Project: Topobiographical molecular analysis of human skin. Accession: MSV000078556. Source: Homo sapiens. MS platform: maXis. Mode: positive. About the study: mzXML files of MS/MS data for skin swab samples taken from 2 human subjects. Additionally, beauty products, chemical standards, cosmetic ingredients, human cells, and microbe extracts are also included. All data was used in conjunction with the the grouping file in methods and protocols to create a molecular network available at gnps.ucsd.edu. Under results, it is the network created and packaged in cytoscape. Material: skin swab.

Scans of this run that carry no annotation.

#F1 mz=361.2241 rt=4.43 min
very strong (>50%): 105.032 163.073
strong (15-50%): 143.106 164.076
medium (4-15%): 106.035 123.080 133.068 144.107 145.102 149.058 151.038 165.082 231.139 261.166 265.186 291.199 359.153 359.178

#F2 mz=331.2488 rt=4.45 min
very strong (>50%): 149.058
strong (15-50%): 105.031 177.089 185.117 293.213 295.225
medium (4-15%): 113.092 129.054 139.108 150.066 155.104 157.120 201.111 244.040 246.097 288.240 297.195 313.226

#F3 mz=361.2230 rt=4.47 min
very strong (>50%): 143.106 163.073
strong (15-50%): 105.033 271.153
medium (4-15%): 106.033 106.072 144.112 152.037 164.076 201.109 217.081 263.111 272.154 273.165 291.195 311.121 325.200 325.246

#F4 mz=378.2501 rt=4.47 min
very strong (>50%): 143.105
strong (15-50%): 201.110 271.154
medium (4-15%): 103.058 123.079 131.084 145.101 177.091 218.099 252.118 268.218 272.151 279.103 281.143 343.225 346.185 361.102 376.221

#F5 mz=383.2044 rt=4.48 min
very strong (>50%): 383.203
medium (4-15%): 105.033 149.095 153.088 163.072 185.114 193.045 193.153 267.112 283.147 284.118 291.190 331.217 345.279 349.197 381.181 381.227
weak (<4%): 187.135

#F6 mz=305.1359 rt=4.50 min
very strong (>50%): 305.134
medium (4-15%): 123.077 139.111 141.090 173.153 203.094 204.111 205.112 220.980 257.230 259.089 266.112 275.109 285.265 289.133 290.185 297.153 303.156

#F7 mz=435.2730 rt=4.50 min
very strong (>50%): 435.270
strong (15-50%): 229.140 416.247 433.251
medium (4-15%): 130.043 138.122 165.089 203.101 209.115 227.126 245.130 284.078 318.156 351.171 383.288 400.275 402.233 402.283

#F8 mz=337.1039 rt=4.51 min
very strong (>50%): 337.102
medium (4-15%): 257.978 335.184 335.215
weak (<4%): 119.052 120.080 123.084 133.099 143.111 145.063 147.046 169.085 178.999 207.207 261.154 272.123 276.109 316.276

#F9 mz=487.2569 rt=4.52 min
very strong (>50%): 227.127 469.240
strong (15-50%): 107.083 125.093 133.085 183.096 245.134 261.107 293.169 299.149 470.242
medium (4-15%): 105.070 115.051 177.114 283.166 295.153 451.232 471.272

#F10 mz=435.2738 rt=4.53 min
very strong (>50%): 435.271
strong (15-50%): 227.126 433.256
medium (4-15%): 125.097 126.057 179.106 193.084 235.134 245.139 279.147 298.000 333.163 343.184 352.218 389.243 399.240 417.275 433.188

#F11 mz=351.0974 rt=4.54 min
very strong (>50%): 351.094
strong (15-50%): 177.090 349.199
medium (4-15%): 105.032 123.041 151.092 173.093 178.090 233.126 291.157 349.122 349.164 349.238
weak (<4%): 183.101 243.109 251.191 254.092 266.099

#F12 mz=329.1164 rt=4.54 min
very strong (>50%): 177.090
strong (15-50%): 105.032 149.058
medium (4-15%): 97.096 112.070 139.080 139.111 145.047 178.092 179.012 193.089 207.138 216.095 226.062 237.138 259.213 311.220 327.079

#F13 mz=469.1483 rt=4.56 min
very strong (>50%): 469.145
medium (4-15%): 261.108 467.252
weak (<4%): 105.033 107.049 137.057 157.014 181.117 223.131 225.116 259.150 327.207 381.236 404.187 417.259 419.293 466.248 467.317

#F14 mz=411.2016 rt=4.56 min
very strong (>50%): 193.085 217.081
strong (15-50%): 121.026 177.090 194.088 273.168
medium (4-15%): 107.049 122.031 135.081 197.060 223.133 242.118 251.047 267.117 361.272 377.273 409.090 409.215

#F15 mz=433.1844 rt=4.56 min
very strong (>50%): 433.180
strong (15-50%): 227.125 229.141 245.136 399.237 400.237
medium (4-15%): 131.081 157.100 227.164 237.149 272.169 297.108 395.212 395.248 396.296 413.252 416.238 431.236

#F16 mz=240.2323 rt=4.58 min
very strong (>50%): 163.074 240.230
strong (15-50%): 105.032
medium (4-15%): 133.099 187.155
weak (<4%): 121.098 125.096 132.973 143.828 151.075 154.068 154.152 160.073 173.127 216.098 217.031 222.116 228.102

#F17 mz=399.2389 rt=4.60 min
very strong (>50%): 399.237
strong (15-50%): 155.106 183.135 227.125 397.220
medium (4-15%): 163.113 171.095 220.094 223.086 228.128 311.124 319.654 372.072 378.271 379.254 382.199 383.239 397.260

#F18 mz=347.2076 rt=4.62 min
very strong (>50%): 129.090
strong (15-50%): 105.031 201.112 273.170 329.195
medium (4-15%): 109.102 146.100 149.015 164.078 167.109 177.102 193.120 202.118 251.153 251.196 269.143 309.034 329.233

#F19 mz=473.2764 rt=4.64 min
very strong (>50%): 473.274
strong (15-50%): 401.215
medium (4-15%): 111.043 201.111 402.218
weak (<4%): 101.059 129.053 165.089 183.101 202.115 227.126 245.138 255.158 265.117 273.169 274.176 403.223 453.243

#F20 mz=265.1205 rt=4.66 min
very strong (>50%): 265.119
medium (4-15%): 185.011 229.090 257.068
weak (<4%): 101.059 111.045 123.012 127.007 129.020 138.042 147.034 165.042 167.000 203.022 221.032 231.085 238.095 259.083

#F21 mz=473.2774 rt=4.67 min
very strong (>50%): 473.274
strong (15-50%): 201.111 401.215
medium (4-15%): 111.042 255.156 273.169 402.216
weak (<4%): 101.058 112.046 123.078 129.052 183.100 202.116 257.137 265.115 384.211 403.223 455.260

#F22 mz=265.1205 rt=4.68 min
very strong (>50%): 265.120
strong (15-50%): 229.090
medium (4-15%): 123.114 124.045 129.021 133.099 141.019 147.031 149.100 185.011 201.111 203.018 215.102 238.097 247.131 257.068 263.082 263.121

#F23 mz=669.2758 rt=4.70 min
very strong (>50%): 669.270
strong (15-50%): 131.084 347.180 666.353
medium (4-15%): 105.070 115.053 135.077 156.086 169.099 183.111 221.083 316.284 321.128 343.112 349.197 351.209 369.173 517.241

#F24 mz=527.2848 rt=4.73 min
very strong (>50%): 527.280
medium (4-15%): 109.100
weak (<4%): 97.058 108.089 163.123 164.118 195.101 207.139 256.124 261.105 269.088 316.284 340.677 376.997 428.204 473.363 507.328 525.249

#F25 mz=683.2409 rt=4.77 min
very strong (>50%): 683.233
strong (15-50%): 160.989 177.088 185.009 201.121 345.128 361.099 365.135 379.107
medium (4-15%): 107.086 141.021 167.000 257.069 275.080 337.109 346.137 361.147 366.133

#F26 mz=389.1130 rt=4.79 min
very strong (>50%): 389.111
strong (15-50%): 387.170
medium (4-15%): 95.044 105.033 114.089 145.097 158.105 211.129 237.010 251.090 252.046 273.027 285.188 319.260 327.163 369.029 387.220 387.233

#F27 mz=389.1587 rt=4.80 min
very strong (>50%): 389.154
strong (15-50%): 177.089 387.177
medium (4-15%): 105.033 273.027 277.222
weak (<4%): 107.084 127.107 147.118 163.146 178.107 186.161 203.141 237.176 251.041 292.133 317.763 374.200

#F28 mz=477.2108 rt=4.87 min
very strong (>50%): 477.209
medium (4-15%): 105.033 106.034 175.100 185.998 197.116 205.157 211.143 225.181 241.119 249.147 265.091 332.184 378.249 441.297 444.319 462.248 475.283

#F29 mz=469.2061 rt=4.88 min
very strong (>50%): 469.202
medium (4-15%): 105.070 106.036 119.082 127.072 147.119 149.056 177.089 261.135 318.092 349.164 366.209 404.123 409.174 413.256 415.272 452.385 466.247

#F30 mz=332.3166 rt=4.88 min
very strong (>50%): 149.060 332.313
strong (15-50%): 105.033 150.063
medium (4-15%): 155.106 155.145 193.126 201.114 223.093 228.189 269.133 270.279 279.230 297.201 298.209 312.191 313.222 329.234

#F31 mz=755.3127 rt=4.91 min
very strong (>50%): 755.306
medium (4-15%): 95.084 109.060 117.070 119.082 130.073 131.085 253.159 351.185 395.179 505.981 534.313 549.319 626.889 646.068 695.290 753.292 753.395

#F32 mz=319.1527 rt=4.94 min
very strong (>50%): 319.151
strong (15-50%): 171.101 189.109 197.113
medium (4-15%): 107.086 121.063 137.057 137.136 149.134 243.155 259.092 277.104 297.063 298.267 299.277 316.277 317.169 317.285

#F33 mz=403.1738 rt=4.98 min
very strong (>50%): 403.171
strong (15-50%): 201.111
medium (4-15%): 101.063 105.031 129.053 163.074 185.112 202.115 203.115 281.129 311.153 329.157 365.205 387.201 401.219
weak (<4%): 147.064 149.056 164.080

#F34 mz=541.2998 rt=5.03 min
very strong (>50%): 541.297
strong (15-50%): 507.500
medium (4-15%): 107.086 131.081 175.990 183.100 277.217 321.933 333.170 354.150 423.314 425.304 442.490 469.338 480.484 498.494 538.252 539.310

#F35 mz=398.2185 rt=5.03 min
very strong (>50%): 177.090 363.177
strong (15-50%): 105.032 364.181
medium (4-15%): 111.041 119.134 124.049 161.131 163.076 171.095 178.093 187.092 199.069 223.146 259.156 260.155 365.184 395.250

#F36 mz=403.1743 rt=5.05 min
very strong (>50%): 403.171
medium (4-15%): 105.030 149.019 159.114 211.135 221.118 238.125 244.131 300.155 305.132 307.122 323.155 345.135 349.232 361.710 387.194 401.222 401.264

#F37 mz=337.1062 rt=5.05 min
very strong (>50%): 337.104
strong (15-50%): 335.219
weak (<4%): 91.054 146.035 161.093 191.109 204.142 205.044 237.074 238.079 245.112 256.083 269.081 285.181 292.241 297.060 303.167 335.257

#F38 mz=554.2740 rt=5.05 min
very strong (>50%): 105.032 111.043 177.091 537.242
strong (15-50%): 101.059 145.061 146.114 151.046 156.079 185.134 203.109 229.152 281.052 367.244 395.762 521.354 527.488 537.335

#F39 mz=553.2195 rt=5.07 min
very strong (>50%): 553.217
strong (15-50%): 105.033 123.045
medium (4-15%): 101.059 107.082 129.063 131.083 173.131 177.089 233.147 261.110 473.231 474.236 535.322 550.314 551.205 551.317 551.377

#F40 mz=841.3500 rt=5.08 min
very strong (>50%): 841.344
strong (15-50%): 131.084
medium (4-15%): 95.047 117.068 121.065 129.070 141.072 181.101 183.113 199.111 279.170 339.190 413.153 557.229 561.244 601.253 661.294 837.404

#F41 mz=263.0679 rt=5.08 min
very strong (>50%): 261.109
medium (4-15%): 111.119 134.103 153.090 165.074 190.968 199.165 201.074 203.101 210.148 217.099 229.173 236.095 243.140 243.205 244.080 244.140 261.186

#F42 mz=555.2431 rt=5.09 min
very strong (>50%): 555.238
strong (15-50%): 117.068
medium (4-15%): 109.069 115.053 131.084 143.105 153.089 173.130 245.134 261.110 267.024 503.329 519.337 521.333 536.325 539.365 553.222 553.314

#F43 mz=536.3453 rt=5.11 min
very strong (>50%): 415.233 501.302
strong (15-50%): 131.085 430.250 502.313 519.313 534.310
medium (4-15%): 101.061 119.085 174.129 215.126 261.110 267.151 273.157 337.105 429.240 533.211 533.311

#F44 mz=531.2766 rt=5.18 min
very strong (>50%): 119.085
strong (15-50%): 120.088 133.064 263.126 531.272
medium (4-15%): 235.148 264.130 307.117 397.200 411.178
weak (<4%): 91.054 107.083 117.069 135.078 157.102 217.119 243.099 398.205

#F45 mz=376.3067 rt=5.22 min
very strong (>50%): 191.178
strong (15-50%): 135.117 149.134 151.095 153.126 192.185 209.190 339.214
medium (4-15%): 91.053 105.030 107.087 109.099 133.083 141.019 151.145 152.099 229.091 231.106

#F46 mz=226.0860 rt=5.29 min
very strong (>50%): 226.084
strong (15-50%): 105.034 127.108 185.011 203.018 209.153
medium (4-15%): 109.100 141.021 143.995 175.005 179.003 187.007 190.142 191.136 194.102 197.015 209.074 217.079

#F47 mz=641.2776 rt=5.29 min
very strong (>50%): 641.276
strong (15-50%): 244.227
medium (4-15%): 105.068 111.081 119.084 129.068 131.083 143.085 177.091 178.091 199.147 227.126 319.193 339.185 385.213 582.266 638.318 639.374

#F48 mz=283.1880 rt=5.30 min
very strong (>50%): 283.186
medium (4-15%): 109.098 117.067 140.983 143.105 152.098 158.027 179.122 181.163 195.088 205.118 215.204 229.028 243.101 245.181 248.253 262.144 281.136

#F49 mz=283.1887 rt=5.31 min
very strong (>50%): 283.186
medium (4-15%): 105.033 119.082 141.090 145.071 149.911 155.141 169.127 187.013 197.072 204.182 207.096 237.184 240.117 243.099 245.072 264.115 281.174

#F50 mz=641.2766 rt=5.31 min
very strong (>50%): 641.277
strong (15-50%): 117.065 119.085
medium (4-15%): 129.066 143.085 169.081 200.148 237.111 244.222 259.178 285.188 300.282 331.180 341.172 381.274 564.810 638.318 639.317

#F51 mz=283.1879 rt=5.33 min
very strong (>50%): 283.186
weak (<4%): 105.029 109.102 117.093 133.106 135.115 139.024 161.126 205.129 207.107 223.029 223.139 227.132 228.099 231.206 237.193 252.270 275.074

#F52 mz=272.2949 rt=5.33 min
very strong (>50%): 272.293
strong (15-50%): 270.315
medium (4-15%): 111.047 119.086 126.983 129.066 141.097 143.114 149.058 183.103 187.013 192.152 193.197 229.198 237.184 253.180 263.117 270.119

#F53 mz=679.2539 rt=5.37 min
very strong (>50%): 365.134
strong (15-50%): 337.103 338.108 366.137
medium (4-15%): 105.067 125.094 149.055 209.148 262.134 273.186 293.132 362.319 365.222 367.138 367.204 522.234 661.433 676.429

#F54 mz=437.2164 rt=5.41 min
very strong (>50%): 437.214
weak (<4%): 105.033 109.066 119.088 122.078 125.032 139.106 150.063 160.988 177.091 277.193 286.095 309.104 314.165 318.100 319.118 399.076 435.269

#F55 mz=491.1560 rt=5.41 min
very strong (>50%): 334.095
strong (15-50%): 149.058 335.098 475.104
medium (4-15%): 105.033 267.054 371.078 389.089 476.107
weak (<4%): 150.061 197.010 215.020 249.045 285.064 336.093 337.106 372.082 489.209

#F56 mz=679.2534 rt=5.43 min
very strong (>50%): 337.102 365.135
strong (15-50%): 366.140
medium (4-15%): 109.062 338.106 339.107 367.142 677.422
weak (<4%): 171.085 183.100 225.095 235.134 267.047 365.087 466.177 467.246 593.329 659.484

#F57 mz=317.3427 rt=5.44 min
very strong (>50%): 149.059
strong (15-50%): 105.032 150.062
medium (4-15%): 106.035 177.091
weak (<4%): 151.065 155.139 172.137 226.080 246.228 263.235 281.245 297.059 315.173

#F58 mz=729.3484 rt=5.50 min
very strong (>50%): 729.345
medium (4-15%): 727.311 727.381
weak (<4%): 105.033 123.081 125.100 189.113 267.193 273.167 277.151 280.171 365.144 375.667 383.214 384.874 386.889 389.184 444.299

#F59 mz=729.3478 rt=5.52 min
very strong (>50%): 729.346
medium (4-15%): 91.053 107.082 119.080 145.102 181.123 201.109 209.092 227.129 275.076 279.197 293.211 317.246 366.696 409.219 537.314 727.314 727.390

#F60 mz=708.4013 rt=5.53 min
very strong (>50%): 111.043 201.111 273.168 401.214 601.320 673.378
strong (15-50%): 101.060 129.054 274.173 365.136 402.220 473.272 474.279 602.325 674.382 691.387
medium (4-15%): 491.284 495.256

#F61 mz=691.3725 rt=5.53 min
very strong (>50%): 273.167 401.216 601.320
strong (15-50%): 111.044 201.109 473.271 602.323 673.377 674.380
medium (4-15%): 165.090 202.112 217.104 274.169 365.137 381.224 402.217 433.225 474.274

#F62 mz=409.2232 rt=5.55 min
very strong (>50%): 177.091 191.105
strong (15-50%): 119.047 192.109 273.170
medium (4-15%): 92.055 105.032 111.044 120.052 129.053 201.112 202.118 252.039 274.165 287.183 304.144 391.214 407.237

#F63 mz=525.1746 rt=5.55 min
very strong (>50%): 525.173
strong (15-50%): 377.196 523.312
medium (4-15%): 99.045 105.029 109.100 139.078 149.058 159.106 163.108 207.141 269.186 331.187 399.242 455.339 489.306 491.383 501.226

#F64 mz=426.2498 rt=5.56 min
very strong (>50%): 177.089 191.105
strong (15-50%): 119.047 273.166
medium (4-15%): 105.033 178.092 192.109 201.107 209.116 215.124 287.182 323.117 341.131 359.146 364.143 391.208 409.219 424.197

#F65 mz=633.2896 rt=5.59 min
very strong (>50%): 633.287
strong (15-50%): 337.102
medium (4-15%): 191.150 209.155 227.128 267.203 302.198 316.223 333.203 365.140 413.275 421.271 425.263 443.258 477.271 613.355 631.344 631.409

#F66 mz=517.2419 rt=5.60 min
very strong (>50%): 517.238
strong (15-50%): 163.075
medium (4-15%): 105.031 117.092 149.022 221.115 251.120 261.105 321.112 323.148 414.172 417.257 451.510 465.284 479.261 515.255 515.300 515.365

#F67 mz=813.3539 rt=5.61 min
very strong (>50%): 813.348
medium (4-15%): 107.084 117.068 129.067 131.084 161.129 183.113 185.129 197.135 251.179 311.200 453.229 454.226 513.240 574.274 733.352 809.421 811.493

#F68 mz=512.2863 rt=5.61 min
very strong (>50%): 401.216
strong (15-50%): 111.044 177.092 277.144 402.219
medium (4-15%): 101.057 121.030 155.099 184.064 211.161 219.127 219.216 273.168 306.161 493.345 495.321 510.265 510.304

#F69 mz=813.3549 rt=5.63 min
very strong (>50%): 813.344
strong (15-50%): 251.177
medium (4-15%): 95.085 119.091 129.069 147.116 169.099 173.131 245.159 311.192 363.209 372.897 497.804 513.240 732.341 753.363 811.324 811.441

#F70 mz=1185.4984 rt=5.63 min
very strong (>50%): 1185.497
strong (15-50%): 945.409 1005.426 1065.455 1125.465
medium (4-15%): 187.108 195.121 217.104 231.117 326.191 503.280 563.301 765.342 825.365 885.380 1066.450 1180.543 1181.539

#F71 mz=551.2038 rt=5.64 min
very strong (>50%): 551.200
strong (15-50%): 105.032 129.091 249.134 321.106 338.111 549.304
medium (4-15%): 193.123 201.114 219.160 231.145 252.144 278.104 331.221 383.241 433.213 531.363 549.372

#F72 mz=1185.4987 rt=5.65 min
very strong (>50%): 1185.489
strong (15-50%): 945.418 946.384 1065.441 1125.458 1181.559
medium (4-15%): 119.085 145.101 195.114 219.113 227.146 765.346 825.357 826.372 1005.422 1006.434 1066.442 1183.484

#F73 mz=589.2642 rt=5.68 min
very strong (>50%): 589.259
medium (4-15%): 149.058 410.324 587.388
weak (<4%): 103.076 138.093 227.127 261.108 275.118 281.146 337.101 351.119 351.171 352.128 411.337 428.338 555.346 574.273

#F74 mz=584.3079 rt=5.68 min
very strong (>50%): 149.059
strong (15-50%): 111.044 150.061 273.172 349.161 401.218
medium (4-15%): 109.023 137.094 190.123 253.940 255.101 334.158 369.232 379.247 446.255 567.362 581.355 582.370
